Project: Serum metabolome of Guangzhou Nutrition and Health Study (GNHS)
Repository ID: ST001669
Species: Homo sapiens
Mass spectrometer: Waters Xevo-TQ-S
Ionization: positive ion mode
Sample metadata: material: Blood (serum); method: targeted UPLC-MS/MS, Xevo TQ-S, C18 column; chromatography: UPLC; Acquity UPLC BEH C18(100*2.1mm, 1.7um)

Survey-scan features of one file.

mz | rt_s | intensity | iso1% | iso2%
423.300 | 425 | 1.4e4 | - | -
286.100 | 426 | 9.1e3 | - | -
473.100 | 428 | 2.5e3 | - | -
423.300 | 431 | 1.6e4 | - | -
323.000 | 432 | 1.9e3 | - | -
325.100 | 435 | 3.1e4 | - | -
290.100 | 436 | 8.0e3 | - | -
290.100 | 438 | 8.8e3 | - | -
286.100 | 438 | 7.4e3 | - | -
323.000 | 439 | 6.6e3 | - | -
323.000 | 444 | 5.8e3 | - | -
290.100 | 444 | 7.2e3 | - | -
300.100 | 447 | 2.1e4 | - | -
423.300 | 448 | 1.3e4 | - | -
419.100 | 448 | 2.3e4 | - | -
451.100 | 448 | 3.0e3 | - | -
290.100 | 449 | 9.3e3 | - | -
290.100 | 454 | 7.8e3 | - | -
286.000 | 454 | 6.6e4 | - | -
423.300 | 455 | 1.2e4 | - | -
426.300 | 456 | 2.8e4 | - | -
419.100 | 456 | 1.6e4 | - | -
286.100 | 456 | 1.1e4 | - | -
451.100 | 460 | 1.5e4 | - | -
323.000 | 462 | 6.5e3 | - | -
419.100 | 462 | 5.0e3 | - | -
290.100 | 465 | 1.0e4 | - | -
459.200 | 466 | 1.4e5 | - | -
426.300 | 468 | 2.7e7 | - | -
423.300 | 469 | 8.6e6 | - | -
290.100 | 471 | 3.2e3 | - | -
473.100 | 472 | 3.0e3 | - | -
323.000 | 473 | 3.4e3 | - | -
290.100 | 479 | 1.1e4 | - | -
286.100 | 479 | 4.0e3 | - | -
419.100 | 484 | 1.1e4 | - | -
290.100 | 484 | 1.0e4 | - | -
323.000 | 485 | 9.4e3 | - | -
423.300 | 486 | 1.2e4 | - | -
286.100 | 487 | 2.7e4 | - | -
419.100 | 487 | 1.3e4 | - | -
286.000 | 488 | 4.1e4 | - | -
290.100 | 491 | 1.3e4 | - | -
423.300 | 492 | 8.7e3 | - | -
426.300 | 495 | 1.2e4 | - | -
473.100 | 501 | 7.6e4 | - | -
290.100 | 501 | 7.0e3 | - | -
323.000 | 503 | 3.3e3 | - | -
451.100 | 505 | 2.1e4 | - | -
290.100 | 505 | 3.5e3 | - | -
300.100 | 505 | 2.5e3 | - | -
286.100 | 506 | 1.0e4 | - | -
473.100 | 507 | 5.1e3 | - | -
426.300 | 508 | 1.9e3 | - | -
290.100 | 509 | 1.0e4 | - | -
473.100 | 511 | 1.4e4 | - | -
426.300 | 512 | 4.2e3 | - | -
323.000 | 513 | 6.8e3 | - | -
419.100 | 514 | 9.6e3 | - | -
290.100 | 515 | 4.1e3 | - | -
451.100 | 520 | 3.6e4 | - | -
419.100 | 522 | 1.6e4 | - | -
426.300 | 523 | 8.2e3 | - | -
290.100 | 524 | 5.9e3 | - | -
286.100 | 529 | 2.7e3 | - | -
290.100 | 531 | 9.5e3 | - | -
286.100 | 537 | 4.1e3 | - | -
